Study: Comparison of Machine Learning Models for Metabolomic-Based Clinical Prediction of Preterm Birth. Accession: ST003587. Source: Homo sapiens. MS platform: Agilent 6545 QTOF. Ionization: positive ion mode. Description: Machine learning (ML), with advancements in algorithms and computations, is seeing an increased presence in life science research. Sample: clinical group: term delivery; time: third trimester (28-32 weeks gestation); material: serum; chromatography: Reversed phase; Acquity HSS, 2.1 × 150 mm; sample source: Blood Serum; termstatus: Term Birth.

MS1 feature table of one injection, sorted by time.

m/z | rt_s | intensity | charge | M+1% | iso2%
137.998 | 114 | 1.6e3 | - | - | -
176.127 | 115 | 3.7e3 | - | - | -
188.060 | 115 | 1.6e3 | - | - | -
119.089 | 115 | 1.3e3 | - | - | -
293.146 | 115 | 3.0e3 | - | - | -
157.046 | 115 | 8.9e2 | - | - | -
170.080 | 115 | 8.3e2 | - | - | -
149.037 | 115 | 1.5e3 | - | - | -
210.073 | 116 | 2.3e3 | 1 | 14 | -
202.107 | 116 | 1.5e3 | - | - | -
78.520 | 116 | 8.7e2 | - | - | -
202.038 | 116 | 9.5e2 | - | - | -
124.544 | 117 | 1.4e3 | - | - | -
196.094 | 117 | 1.3e3 | - | - | -
100.075 | 117 | 4.1e3 | - | - | -
184.058 | 117 | 2.0e3 | - | - | -
303.103 | 118 | 1.6e3 | - | - | -
99.033 | 118 | 1.0e3 | - | - | -
90.091 | 119 | 3.5e3 | - | - | -
184.094 | 119 | 1.6e3 | - | - | -
276.131 | 119 | 9.2e2 | - | - | -
167.002 | 119 | 8.2e2 | - | - | -
277.058 | 119 | 7.9e2 | - | - | -
113.523 | 119 | 1.4e3 | - | - | -
242.063 | 119 | 8.0e2 | - | - | -
167.031 | 120 | 4.1e3 | - | - | -
181.057 | 120 | 1.1e3 | - | - | -
139.033 | 120 | 2.6e3 | - | - | -
93.010 | 120 | 7.5e2 | - | - | -
167.056 | 120 | 7.4e2 | - | - | -
204.123 | 120 | 3.1e3 | 1 | 12 | -
190.143 | 120 | 1.4e3 | - | - | -
180.062 | 120 | 1.3e3 | - | - | -
141.958 | 121 | 4.8e3 | - | - | -
182.078 | 121 | 1.5e3 | - | - | -
245.062 | 121 | 9.6e2 | - | - | -
257.146 | 121 | 9.4e2 | - | - | -
273.093 | 121 | 2.0e3 | - | - | -
223.082 | 121 | 1.3e3 | - | - | -
183.062 | 122 | 2.4e3 | - | - | -
235.136 | 123 | 1.3e3 | - | - | -
159.529 | 123 | 9.6e2 | - | - | -
88.076 | 123 | 9.5e2 | - | - | -
262.127 | 123 | 9.1e2 | - | - | -
239.077 | 124 | 2.9e3 | - | - | -
83.085 | 124 | 1.5e3 | - | - | -
261.058 | 124 | 8.6e2 | - | - | -
188.128 | 124 | 1.5e3 | - | - | -
185.040 | 124 | 7.3e2 | - | - | -
201.073 | 125 | 2.6e3 | - | - | -
321.141 | 127 | 7.1e2 | - | - | -
159.065 | 127 | 2.0e3 | - | - | -
88.932 | 127 | 9.9e2 | - | - | -
198.073 | 128 | 4.1e3 | - | - | -
221.039 | 128 | 8.7e2 | - | - | -
68.993 | 128 | 4.1e3 | - | - | -
122.096 | 128 | 2.2e3 | - | - | -
164.107 | 129 | 1.1e3 | - | - | -
191.078 | 130 | 3.6e3 | - | - | -
289.124 | 130 | 3.2e3 | - | - | -
215.088 | 130 | 3.6e3 | 1 | 11 | -
187.093 | 130 | 3.2e3 | 1 | 11 | -
166.047 | 130 | 1.1e3 | - | - | -
227.052 | 131 | 2.7e3 | - | - | -
232.090 | 131 | 1.1e3 | - | - | -
305.119 | 131 | 7.7e2 | - | - | -
162.091 | 132 | 1.4e3 | - | - | -
101.059 | 132 | 1.3e3 | - | - | -
215.052 | 132 | 1.1e3 | - | - | -
210.112 | 132 | 2.3e3 | - | - | -
212.000 | 132 | 1.3e3 | - | - | -
186.073 | 132 | 8.1e2 | - | - | -
171.062 | 133 | 5.2e3 | - | - | -
99.044 | 133 | 4.6e3 | - | - | -
299.047 | 133 | 3.1e3 | 1 | 10 | -
179.029 | 133 | 7.5e2 | - | - | -
271.048 | 133 | 7.5e2 | - | - | -
247.048 | 134 | 4.3e3 | 1 | 10 | -
240.083 | 134 | 2.6e3 | - | - | -
277.065 | 134 | 2.2e3 | - | - | -
98.518 | 134 | 2.1e3 | - | - | -
136.028 | 134 | 1.4e3 | - | - | -
139.036 | 134 | 3.4e3 | - | - | -
167.057 | 134 | 7.5e2 | - | - | -
196.027 | 134 | 7.5e2 | - | - | -
314.120 | 135 | 8.1e2 | - | - | -
204.123 | 137 | 2.4e3 | 1 | 10 | -
258.096 | 137 | 7.2e2 | - | - | -
168.045 | 137 | 7.6e2 | - | - | -
182.985 | 138 | 1.2e3 | - | - | -
143.067 | 139 | 5.7e3 | - | - | -
158.081 | 139 | 1.2e3 | - | - | -
180.063 | 139 | 1.5e3 | - | - | -
152.068 | 139 | 2.0e3 | - | - | -
247.128 | 139 | 9.8e2 | - | - | -
145.035 | 140 | 8.1e2 | - | - | -
256.078 | 141 | 7.5e2 | - | - | -
149.020 | 141 | 1.8e3 | - | - | -
156.063 | 142 | 8.2e2 | - | - | -
228.084 | 142 | 3.2e3 | - | - | -
127.039 | 143 | 8.7e2 | - | - | -
237.120 | 143 | 1.1e3 | - | - | -
155.068 | 143 | 8.1e2 | - | - | -
188.127 | 144 | 1.2e3 | - | - | -
242.099 | 144 | 1.8e3 | - | - | -
211.094 | 145 | 1.1e3 | - | - | -
111.091 | 146 | 2.5e3 | - | - | -
229.104 | 146 | 1.4e3 | - | - | -
195.082 | 147 | 5.2e3 | 1 | 11 | -
334.172 | 147 | 1.3e3 | - | - | -
235.136 | 147 | 2.3e3 | - | - | -
210.094 | 147 | 7.2e2 | - | - | -
192.065 | 148 | 1.2e3 | - | - | -
202.143 | 148 | 4.2e3 | - | - | -
163.034 | 148 | 2.1e3 | - | - | -
138.091 | 148 | 3.1e3 | 1 | 9 | -
136.075 | 148 | 1.2e3 | - | - | -
224.126 | 148 | 8.8e2 | - | - | -
94.065 | 148 | 8.6e2 | - | - | -
164.068 | 148 | 7.5e2 | - | - | -
181.058 | 149 | 8.1e2 | - | - | -
147.018 | 149 | 7.3e2 | - | - | -
223.082 | 150 | 9.5e2 | - | - | -
169.065 | 150 | 1.3e3 | - | - | -
150.052 | 150 | 1.1e3 | - | - | -
365.167 | 150 | 7.9e2 | - | - | -
226.105 | 151 | 1.3e3 | - | - | -
126.055 | 151 | 7.7e2 | - | - | -
208.096 | 151 | 1.3e3 | - | - | -
215.052 | 151 | 1.1e3 | - | - | -
256.115 | 151 | 1.0e3 | - | - | -
172.096 | 152 | 2.1e3 | - | - | -
180.101 | 152 | 7.9e2 | - | - | -
243.083 | 152 | 4.5e3 | 1 | 10 | -
471.229 | 152 | 2.1e3 | - | - | -
283.164 | 152 | 1.6e3 | - | - | -
119.073 | 152 | 1.2e3 | - | - | -
188.068 | 153 | 4.0e3 | - | - | -
77.038 | 153 | 3.5e3 | - | - | -
191.078 | 153 | 1.2e3 | - | - | -
250.038 | 153 | 1.1e3 | - | - | -
259.114 | 153 | 8.2e2 | - | - | -
210.050 | 153 | 3.3e3 | - | - | -
105.070 | 153 | 1.3e3 | - | - | -
107.049 | 153 | 5.3e3 | - | - | -
149.059 | 153 | 4.8e3 | - | - | -
93.070 | 153 | 2.0e3 | - | - | -
167.067 | 154 | 3.2e3 | - | - | -
102.046 | 154 | 2.0e3 | - | - | -
118.065 | 154 | 1.5e3 | - | - | -
324.160 | 154 | 1.6e3 | - | - | -
314.119 | 154 | 7.6e2 | - | - | -
91.054 | 154 | 4.4e3 | 1 | 8 | -
282.118 | 155 | 1.6e3 | - | - | -
257.098 | 155 | 1.1e3 | - | - | -
279.130 | 155 | 1.0e3 | - | - | -
328.138 | 156 | 2.7e3 | - | - | -
175.107 | 156 | 1.5e3 | - | - | -
211.057 | 156 | 1.3e3 | - | - | -
310.127 | 156 | 9.2e2 | - | - | -
124.064 | 156 | 9.2e2 | - | - | -
118.046 | 156 | 2.5e3 | - | - | -
189.043 | 157 | 4.6e3 | 1 | 11 | -
92.536 | 157 | 1.7e3 | - | - | -
87.080 | 157 | 1.7e3 | - | - | -
216.086 | 157 | 7.0e2 | - | - | -
185.078 | 157 | 5.4e3 | - | - | -
90.028 | 159 | 8.4e2 | - | - | -
203.052 | 159 | 1.7e3 | - | - | -
184.028 | 159 | 8.1e2 | - | - | -
108.015 | 160 | 8.4e2 | - | - | -
214.076 | 160 | 5.0e3 | - | - | -
159.065 | 160 | 2.2e3 | - | - | -
221.039 | 161 | 9.0e2 | - | - | -
114.091 | 161 | 3.5e3 | - | - | -
204.123 | 161 | 2.8e3 | - | - | -
173.080 | 161 | 3.0e3 | - | - | -
216.053 | 161 | 7.1e2 | - | - | -
240.101 | 162 | 7.8e2 | - | - | -
90.091 | 162 | 5.2e3 | - | - | -
285.177 | 162 | 3.6e3 | 1 | 15 | -
104.008 | 162 | 9.2e2 | - | - | -
239.077 | 163 | 1.2e3 | - | - | -
106.041 | 163 | 7.3e2 | - | - | -
133.105 | 163 | 2.6e3 | - | - | -
261.058 | 163 | 1.9e3 | - | - | -
303.103 | 164 | 8.3e2 | - | - | -
233.099 | 164 | 1.5e3 | - | - | -
180.101 | 165 | 7.8e2 | - | - | -
187.094 | 166 | 2.0e3 | - | - | -
186.074 | 166 | 1.2e3 | - | - | -
326.242 | 166 | 1.0e3 | - | - | -
231.083 | 167 | 2.4e3 | 1 | 10 | -
193.094 | 167 | 9.8e2 | - | - | -
120.531 | 167 | 8.8e2 | - | - | -
165.052 | 167 | 7.1e2 | - | - | -
193.046 | 167 | 7.1e2 | - | - | -
319.098 | 167 | 1.3e3 | - | - | -
261.120 | 168 | 2.7e3 | 1 | 14 | -
205.044 | 168 | 2.2e3 | - | - | -
